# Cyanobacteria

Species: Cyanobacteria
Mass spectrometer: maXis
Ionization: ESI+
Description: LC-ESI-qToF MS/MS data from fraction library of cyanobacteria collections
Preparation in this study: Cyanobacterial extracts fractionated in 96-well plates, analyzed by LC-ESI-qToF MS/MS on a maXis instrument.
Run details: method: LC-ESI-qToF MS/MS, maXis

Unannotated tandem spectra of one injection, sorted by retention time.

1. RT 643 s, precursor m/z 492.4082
490.4352:6 490.3406:7 489.8442:8 489.4258:9 489.3391:5 471.8111:10 469.1302:6 468.1133:7 454.3411:7 453.7940:8 451.3471:17 439.2422:10 435.2468:7 420.9041:6 350.1457:8 338.3105:9 326.2150:8 298.2713:8 272.2478:6 271.2450:23 270.3168:6 270.2408:100 242.3003:7 242.2089:6 237.1386:10 231.2086:8 215.7914:8 211.0305:8 149.0947:7

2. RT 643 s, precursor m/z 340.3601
340.3556:100 338.3381:12 273.1400:6 242.8956:5 177.0850:6 88.0745:6

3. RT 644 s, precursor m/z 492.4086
490.3112:16 489.8044:23 488.4224:12 478.4229:14 475.3108:12 453.7806:22 451.3519:12 450.1338:12 449.6567:13 447.7820:14 435.3415:13 429.3373:12 418.3843:12 413.2751:13 389.9152:13 359.9072:14 326.2962:12 324.0903:14 307.7336:12 298.2672:18 292.2288:13 280.9150:12 272.2478:14 271.2412:33 270.2824:18 270.2406:100 238.1020:13 236.1286:13 235.1495:14 226.2179:12 221.1130:14 177.0664:17 162.9465:21 158.9595:15 140.9603:15 129.9862:12

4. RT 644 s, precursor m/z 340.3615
340.3572:100 338.3764:3 338.3405:7 338.2037:10 338.1494:3 329.3104:5 321.3343:2 321.3232:3 316.7900:3 304.7138:4 303.0657:3 295.2102:3 284.2887:3 279.2280:3 261.0981:4 245.2276:3 225.7511:4 180.1418:2 153.1367:3 125.0685:3 95.0868:3

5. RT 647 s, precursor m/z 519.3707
519.3692:100 517.5650:38 517.4892:15 517.4246:24 517.3608:26 517.2796:21 516.5230:21 516.3555:43 487.4164:29 460.2838:25 451.3347:23 449.7293:24 421.3155:19 418.3443:25 417.3556:28 398.4077:25 345.1505:22 271.3123:39 271.1540:22 270.3127:39 251.1165:24 244.8355:22 216.9189:21 202.8974:19 202.0506:20

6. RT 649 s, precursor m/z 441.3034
441.2993:100 439.5043:42 439.3394:2 439.2856:3 438.7740:2 438.5032:49 438.3969:3 434.7368:2 409.3593:3 406.4168:2 406.2203:2 402.3104:2 400.8625:3 400.3287:2 399.3194:3 384.8856:3 380.3868:2 377.3282:2 372.2574:2 371.1605:2 367.1102:3 363.2575:4 349.3568:2 343.2565:3 327.2336:2 316.1566:3 310.6914:2 306.8899:6 284.1707:2 260.8799:3 254.1978:3 247.2143:2 238.9096:3 226.9509:3 207.0291:3 123.1131:2

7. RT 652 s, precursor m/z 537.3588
535.3900:8 535.3423:7 535.2939:5 533.3992:6 521.6262:7 519.4951:7 510.3852:6 508.5119:6 504.3016:6 493.3395:8 489.7888:4 472.3683:7 471.3753:4 470.3657:32 469.3661:100 467.3430:6 464.3659:5 452.3326:6 441.2888:10 410.3341:7 407.2797:11 404.3047:7 398.3119:7 375.2932:6 336.9246:6 335.8076:6 291.1921:7 284.2983:4 271.3176:7 255.1187:6 247.0295:6 230.8759:6 204.1124:8 186.0909:8

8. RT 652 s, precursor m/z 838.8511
773.4195:9 770.8630:14 739.5374:10 720.7730:8 707.0895:9 702.8661:16 688.7807:8 678.4559:10 671.4029:9 597.8860:10 568.1685:10 566.8805:21 566.1634:9 563.2924:8 558.3149:8 553.3784:9 537.4305:10 513.2490:11 502.3011:10 501.7749:9 501.2891:8 496.2926:10 472.2697:11 450.3409:8 449.0199:9 441.2975:19 430.9155:24 427.3273:8 377.2351:10 371.1902:9 354.8766:11 313.2152:8 259.2074:11 245.1935:10 226.9501:100 158.9628:18

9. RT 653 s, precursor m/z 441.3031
441.2976:100 439.7267:1 439.5055:47 439.3382:5 439.2979:2 438.5026:50 433.8863:1 423.3596:1 421.3905:2 410.3585:1 402.2823:1 392.2418:1 371.1615:3 364.2441:2 361.1358:1 315.1522:2 288.9279:2 287.3332:1 284.2611:1 278.1167:2 269.2203:2 262.9187:2 257.1224:1 248.2104:2 226.9522:2 222.2274:1 222.1265:2 214.2447:2 199.1694:1 193.1289:1 127.0373:2

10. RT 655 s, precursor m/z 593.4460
591.4549:31 591.4111:37 591.3729:32 590.8746:17 590.4490:100 589.4446:69 589.3778:25 576.4365:18 575.4238:17 562.3741:18 551.3467:21 548.3196:18 534.3301:18 521.4072:23 491.3504:24 457.0226:16 456.8404:33 451.3438:24 449.3227:20 435.1062:18 421.3318:23 411.3026:17 407.2731:29 388.8465:33 386.3239:16 379.2500:24 362.9247:17 348.1801:18 321.8301:16 313.2670:17 294.9462:29 277.1758:16 235.1279:36 226.9477:22 209.0789:27 184.8865:26

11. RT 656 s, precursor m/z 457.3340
457.3279:100 455.3255:6 441.3333:4 438.3459:3 425.2560:4 393.2040:4 378.3066:3 360.3228:3 340.3491:3 320.8668:3 302.3040:4 252.8855:3 179.0984:4 176.1064:4

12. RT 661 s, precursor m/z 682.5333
680.4492:38 668.2108:21 660.4432:19 641.4016:21 614.5095:20 610.3130:19 596.7831:18 596.4234:32 593.2922:22 567.7287:19 562.7789:23 525.3513:20 521.2489:20 516.7825:22 469.1832:31 446.3846:19 439.2143:20 420.7868:19 412.7820:20 402.3157:32 401.3117:100 386.7432:19 359.2214:18 327.0685:20 285.1483:20 263.1281:18 249.2562:20 236.2421:27 232.1059:22 227.0036:33 226.9496:33 172.1123:24 148.0713:29 142.9336:19 133.1026:23 115.0840:20

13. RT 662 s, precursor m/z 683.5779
681.5341:25 681.4620:37 681.4083:48 680.4984:53 661.6452:24 651.4606:24 648.5276:26 647.4130:24 641.3802:25 625.4460:23 620.5327:23 617.3982:30 614.4886:23 613.3918:23 592.8360:31 578.6158:24 509.2170:22 453.3027:23 403.2730:24 402.3173:51 401.4046:23 401.3129:100 389.8488:23 362.9158:25 355.1844:22 286.1064:28 263.1295:25 249.1897:27 248.0912:24 226.9491:27 216.0109:30 192.1482:34 147.1014:24 131.0824:29 115.0924:35 108.0896:31

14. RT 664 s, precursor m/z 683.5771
683.5693:100 681.5604:7 681.3560:6 680.4487:8 642.4547:7 639.4744:6 619.4675:7 619.0563:7 618.4028:7 609.3291:6 600.4443:8 585.4058:6 583.2119:8 530.3350:8 461.3091:7 455.2501:7 431.2000:7 430.9231:7 402.3116:28 401.3146:38 391.2375:7 379.2058:8 359.2360:7 359.1681:8 349.2787:7 320.2641:7 320.2183:7 299.1565:7 297.1357:8 265.1763:7 240.9023:8 211.1013:8 196.0721:8 190.0821:9 163.0332:8 148.0033:8

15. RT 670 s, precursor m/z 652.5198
650.5972:37 650.5305:89 650.4584:54 649.5723:41 649.4374:50 620.5529:50 607.5813:36 592.4870:38 567.3629:41 551.3774:37 463.2862:36 462.3271:40 410.0282:36 397.2405:44 378.8958:40 375.1162:45 362.9168:39 351.1934:37 329.1844:40 327.1473:50 325.1497:41 323.2100:37 318.2304:37 315.2266:46 313.3036:39 311.9522:50 310.1689:40 243.1348:41 235.1258:64 226.9499:54 215.1460:41 191.1591:39 190.0681:49 175.1070:50 158.9610:100 111.0795:38

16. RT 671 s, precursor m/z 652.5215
649.4923:50 649.4371:100 648.5666:48 635.5018:41 634.5116:43 622.6650:37 609.4011:36 607.4863:38 586.4592:42 570.3804:42 555.5989:33 551.3543:53 483.3412:44 479.4720:45 471.3351:35 447.8981:36 438.4911:37 424.2831:37 407.3231:41 387.2898:36 382.1950:34 379.9104:51 365.2734:37 320.8695:32 287.1268:44 285.2143:32 265.9605:35 243.9423:32 236.1830:35 233.0824:52 226.9474:62 209.1763:32 185.1144:34 158.9580:48 154.1208:34 149.1358:37

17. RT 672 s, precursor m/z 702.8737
701.2742:9 700.7757:7 700.4829:10 700.4338:7 699.4834:8 691.2474:9 670.4648:12 669.9534:7 669.4600:10 638.4134:7 637.4287:14 636.4141:24 634.8792:12 575.7552:9 567.8878:14 566.8881:46 498.8997:33 433.9476:8 431.9172:15 430.9138:100 429.2957:8 421.3189:8 373.2022:11 365.0529:7 362.9246:32 350.1414:8 345.1648:7 303.1728:7 294.9366:8 289.1371:8 279.1528:7 235.1411:7 226.9494:65 192.1037:7 158.9626:36 146.1094:8

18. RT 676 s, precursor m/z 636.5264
634.8278:16 634.4621:27 634.4050:22 633.5664:11 633.4916:29 633.4456:18 594.2892:11 569.3813:15 568.3765:11 566.9443:11 528.5156:11 520.5565:11 510.6094:10 500.9008:16 499.9836:11 437.4916:10 432.9076:16 430.9841:12 430.9140:100 395.2506:12 364.2434:11 363.9307:21 362.9254:45 361.2714:13 356.3851:12 348.2446:16 287.1708:13 267.1370:12 251.1568:11 249.1320:11 227.9569:14 226.9503:72 221.1483:14 213.2201:14 158.9628:32 147.1180:12

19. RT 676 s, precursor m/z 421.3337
419.3484:100 419.3174:71 419.2758:53 418.3717:36 418.2740:54 396.2286:38 363.3095:45 312.0183:38 285.2178:35 281.2151:46 281.1678:73 218.9222:42 217.1089:39 158.9618:36 149.0227:54 141.0121:39 109.0995:48

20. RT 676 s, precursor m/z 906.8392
904.5790:8 903.7264:8 903.4212:17 827.5294:8 783.7615:8 771.8437:9 770.8505:14 744.8992:10 669.4385:8 647.4320:10 637.5355:9 637.4169:14 636.5089:9 634.8705:18 566.8741:13 514.2996:8 485.3696:9 481.3787:9 437.1794:8 430.9112:15 412.9140:9 373.0058:9 362.9244:19 336.0771:13 294.9367:13 290.0720:8 283.0204:12 281.0582:8 277.1180:8 253.0593:9 227.9516:9 226.9503:100 224.7681:8 223.1270:9 212.1055:11 158.9568:19

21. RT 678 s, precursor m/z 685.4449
683.6314:15 683.5674:100 683.4631:23 683.4056:16 682.4526:13 681.9533:12 642.9068:13 637.5283:12 622.3868:13 621.3928:12 615.4199:20 551.2816:18 548.4550:16 498.9067:13 494.5638:13 431.9098:15 427.2052:13 402.3103:20 401.3103:38 357.1840:20 342.8647:14 333.2222:14 319.2263:16 318.2969:14 309.1733:13 289.1843:13 265.1010:17 264.2785:15 226.9507:34 218.0365:14 217.0794:12 179.0714:13 158.9636:12 150.0146:16 139.1135:16 115.0835:16

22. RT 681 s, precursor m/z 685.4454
683.5684:100 683.4744:34 683.4121:14 682.5931:11 682.5234:16 682.4645:11 681.5509:14 675.2968:9 667.2985:15 649.4061:10 624.8282:11 621.2264:10 620.3885:10 619.4415:10 603.5640:11 582.4277:10 558.7897:9 535.3651:9 521.4065:9 430.9143:15 417.1069:10 412.8334:10 401.3105:25 351.2339:10 319.2604:10 299.1663:9 289.1417:12 282.2777:9 226.9516:28 208.0525:10 202.8943:10 158.9596:10

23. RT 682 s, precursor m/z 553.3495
551.6844:6 551.6345:9 551.4182:7 551.4028:9 551.3877:10 551.3708:6 550.8152:6 550.6282:6 550.5856:9 550.4811:4 538.3276:5 534.5640:4 516.2958:9 515.2900:8 512.2798:5 500.2822:5 499.2808:12 498.2784:40 497.2794:100 459.2928:4 456.3117:4 441.3011:5 441.2137:15 385.1507:4 371.2886:4 362.9381:6 326.8732:6 297.2999:5 263.1541:6 263.1218:5 254.2768:5 224.0855:4 167.1400:4 131.0846:6 111.1129:4 107.9653:4

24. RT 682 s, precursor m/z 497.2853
497.2888:10 495.5677:60 495.4857:6 495.4115:4 495.3327:8 494.5623:100 494.3839:7 494.2194:6 472.8017:6 455.3194:6 454.3219:12 453.3488:6 433.0695:9 429.3332:6 399.3173:11 378.3259:7 362.9252:21 325.3277:7 305.7292:8 294.9354:9 294.8853:7 258.7845:6 256.2643:7 242.2800:7 233.1161:6 227.9638:4 226.9509:51 219.1374:7 209.9689:7 201.0838:7 192.1728:6 191.9356:7 188.0509:7 158.9609:30 156.9906:6

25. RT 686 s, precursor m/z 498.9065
497.3636:16 497.2498:7 496.8061:6 496.5687:16 496.2872:7 495.5667:18 478.4918:7 474.7548:6 471.1880:7 467.3206:7 458.9850:8 457.3456:7 455.3403:5 448.0452:8 437.4538:8 431.0540:8 430.9052:7 362.9250:23 309.2748:7 294.9409:7 250.1766:10 246.1164:7 245.1132:8 228.9590:7 227.9526:5 226.9499:100 205.0686:8 188.9797:9 184.8842:9 177.1218:7 159.9671:6 158.9620:16 145.0994:7 120.9755:6 90.9767:7

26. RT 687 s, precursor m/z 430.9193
429.3718:6 429.3320:6 429.2755:3 429.2343:2 428.3171:4 428.2520:5 413.3825:3 411.3547:2 411.2255:2 395.3737:2 364.9240:2 362.9251:4 362.2219:3 351.0064:3 320.8636:2 296.9500:3 294.9334:3 252.8737:4 228.9551:6 227.9530:6 226.9510:100 205.1516:2 194.8475:2 188.1055:3 182.8873:2 173.1343:2 158.9619:13 80.9420:2

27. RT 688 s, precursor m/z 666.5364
664.5426:67 664.4658:56 663.7607:29 663.4510:49 663.4146:30 601.4272:23 600.3752:23 582.4855:23 495.2466:23 492.0934:23 484.4058:24 446.7535:24 439.1980:32 430.9721:23 430.9200:36 424.3986:22 389.8563:28 381.2934:23 377.2352:23 365.2614:30 362.9254:100 360.8027:28 353.2661:22 341.1758:22 324.2696:22 294.9777:23 277.1382:23 273.1862:25 270.9799:24 226.9495:97 200.9230:24 200.0550:27 179.1010:24 158.9606:40 137.0905:26 100.1081:22

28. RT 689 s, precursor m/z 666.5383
666.5288:100 664.6661:3 664.4847:5 664.4698:7 663.4602:10 663.4108:3 630.5222:3 607.3850:3 596.5067:3 570.4690:4 563.4061:4 553.4130:3 529.3578:4 511.7999:3 498.9074:4 465.2815:3 430.9131:14 423.2815:3 411.9175:4 398.2944:3 380.2746:4 365.2652:3 362.9289:32 342.2072:3 325.1638:3 320.2369:3 297.1776:3 294.2887:3 282.2788:3 274.1552:3 259.1666:3 235.1270:4 226.9518:12 207.0984:3 201.1270:4 155.1016:4

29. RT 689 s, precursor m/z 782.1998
780.5171:62 779.5726:39 779.5278:54 778.5512:39 778.3029:57 719.4395:42 717.5039:40 711.1147:39 650.3250:50 612.9126:41 521.1313:40 514.8979:43 506.3257:38 504.3257:36 483.2212:38 468.2529:43 460.1054:36 447.7149:39 445.1454:46 444.2513:47 441.3238:36 429.2977:40 425.2289:40 424.2649:50 397.2652:41 373.0883:38 316.1928:40 315.1920:36 313.0543:48 299.0505:36 294.1078:47 279.1176:41 231.1338:43 226.9459:100 196.1004:47 122.0928:41

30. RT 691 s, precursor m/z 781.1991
781.1928:100 779.6196:6 779.5121:13 778.5715:7 778.5329:12 778.4885:8 777.5550:14 772.9048:6 765.3811:6 762.6125:8 661.4871:6 648.4291:7 646.4689:6 619.4797:6 615.4686:7 596.4636:6 539.3312:6 531.3504:6 460.2640:8 447.1154:6 431.1065:8 373.1007:6 371.1019:6 359.2297:6 340.3545:6 319.1839:7 313.2378:6 305.1707:6 301.0615:6 250.1909:6 246.1149:6 226.9591:7 216.1815:8 184.1312:8 181.0437:6 141.1265:7

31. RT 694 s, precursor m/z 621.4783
619.4792:44 619.4409:55 619.4302:40 618.4977:49 618.4609:50 618.4230:64 603.4534:63 551.4319:38 542.4343:38 477.3444:46 449.3148:51 426.2572:66 409.2470:39 407.2765:46 385.1779:38 381.1533:36 380.2873:34 379.2419:43 365.1711:34 351.2450:39 340.3552:67 336.2682:37 311.2938:70 309.1737:64 284.8134:36 277.2905:34 257.2626:37 236.1282:38 226.9583:64 216.9272:50 211.0547:100 207.0964:57 180.0291:40 155.0390:37 139.0357:38 138.0278:37

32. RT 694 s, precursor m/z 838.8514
836.5646:11 835.6342:5 796.3158:5 772.8317:5 770.8552:9 702.8616:21 702.4075:5 689.4908:5 634.8812:15 632.6736:5 603.5248:5 566.8881:15 517.2108:5 512.2481:5 499.9126:6 494.5866:6 470.3811:5 465.2324:5 441.2968:5 441.2007:6 430.9159:10 417.2897:9 362.9270:6 353.1845:5 319.2995:6 307.1576:5 301.2058:5 294.9384:5 237.1263:6 228.9623:6 227.9497:5 226.9509:100 193.0844:6 160.9657:6 158.9578:10 90.9670:5

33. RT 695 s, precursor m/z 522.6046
520.5980:12 520.4955:19 520.4316:100 520.3391:8 519.9260:8 519.4018:8 503.3320:9 478.3098:7 461.3640:8 459.4507:9 456.8349:9 444.4049:9 443.2351:8 435.9904:9 392.3558:8 388.8588:15 362.1651:10 335.1403:10 320.8693:16 318.8659:8 298.2713:56 298.1837:12 270.3136:27 270.2410:50 252.8852:8 252.2623:8 235.1292:7 228.2281:9 226.2509:11 216.9183:9 199.9790:8 186.8900:7 184.8937:11 170.8946:9 165.1006:9

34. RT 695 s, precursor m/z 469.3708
467.8170:28 467.5399:21 467.3607:87 467.3313:49 467.2980:31 466.5398:100 466.4397:21 466.3237:20 423.3700:26 422.9156:20 399.2021:20 386.1944:20 332.8414:20 286.0355:19 264.9330:18 254.2007:22 249.8969:20 214.2533:19 207.1664:20 173.1134:22 172.1109:48 163.1194:23 116.0552:32

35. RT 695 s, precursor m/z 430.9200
429.3692:89 429.3205:15 429.2916:8 428.7272:6 428.3647:6 411.3466:6 387.3727:8 384.3543:6 342.3532:7 328.8916:6 311.7936:6 303.2460:8 294.9367:10 248.1820:6 227.9516:15 226.9499:100 220.1374:6 218.1339:6 205.1188:7 203.1042:6 201.1294:6 192.1011:8 190.1036:7 187.1050:6 178.1009:6 177.1285:5 177.0897:11 175.0804:7 173.1369:6 166.0918:6 165.0906:36 163.1053:16 158.9612:39 153.0480:7 149.0904:13 131.0846:6

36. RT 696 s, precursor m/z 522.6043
520.5728:7 520.5327:4 520.4319:100 520.1056:3 519.3933:4 498.6943:3 482.3691:3 456.8333:3 455.1902:2 453.3957:2 445.2908:2 437.2881:2 430.9143:3 429.1766:2 318.8823:3 315.8980:3 308.2926:2 299.2774:3 298.2719:14 292.2357:3 272.2462:5 270.2414:22 252.9900:3 252.8760:2 226.2569:2 184.8873:2

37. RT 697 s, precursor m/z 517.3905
515.5303:18 515.4213:26 515.3469:46 514.5304:20 514.2189:14 497.3795:13 495.1493:13 475.7103:14 472.3648:17 447.4312:18 443.3567:13 421.3964:11 418.3396:12 417.3396:10 417.2778:14 381.8766:14 354.3406:17 326.3034:14 311.9308:13 299.2764:11 298.2737:100 289.1781:13 271.2435:14 270.2413:96 243.9453:14 242.9198:12 242.2011:15 234.0866:13 226.9496:29 224.0737:13 158.9645:14 142.9523:16

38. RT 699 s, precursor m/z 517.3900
517.3887:85 515.5071:31 515.4690:71 515.3561:93 514.4929:29 514.4279:29 501.4169:26 473.3634:32 473.1006:26 458.3453:29 447.3416:27 443.3639:53 443.3304:31 441.2960:26 426.2694:26 419.2061:26 417.3457:28 382.7435:26 378.8905:30 330.8428:41 329.2482:29 316.8424:26 298.2712:96 270.2385:100 255.1912:31 242.9291:27 242.2097:30 241.0961:29 239.9170:28 228.9588:33 226.9464:42 219.1398:38 205.0742:26 193.1227:35 187.0664:34 153.0083:39

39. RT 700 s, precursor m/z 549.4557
547.5656:72 547.4868:52 547.4365:88 519.3391:64 518.4209:59 518.0925:55 517.3362:72 515.2919:61 497.3113:64 485.4474:62 485.3466:52 464.5059:61 453.3348:52 448.8496:52 434.4005:100 413.2569:61 403.3959:58 396.1881:70 395.3724:52 394.3362:51 391.3420:51 390.3819:58 323.1512:57 312.2990:64 311.1638:68 306.1356:85 295.1443:55 283.3279:51 279.2226:67 268.0970:62 252.8688:57 243.9444:65 221.1922:55 188.9740:64 180.1061:57 147.1177:54

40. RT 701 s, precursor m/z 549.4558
549.4484:100 547.4304:6 547.3505:4 547.2916:3 546.4236:4 543.3810:3 531.3802:2 519.4426:2 518.4249:5 515.3753:3 485.1205:3 462.4808:3 434.4087:2 433.3972:4 431.3940:5 420.3925:2 419.3949:7 406.3565:3 403.3809:3 391.3886:3 379.3994:3 377.3412:3 377.2933:4 305.2459:3 293.1314:3 279.2232:4 272.0657:3 249.2180:3 227.0811:3 226.9491:3 223.1660:3 167.0989:3 158.9621:3 156.9908:3 153.0910:3 149.0657:3
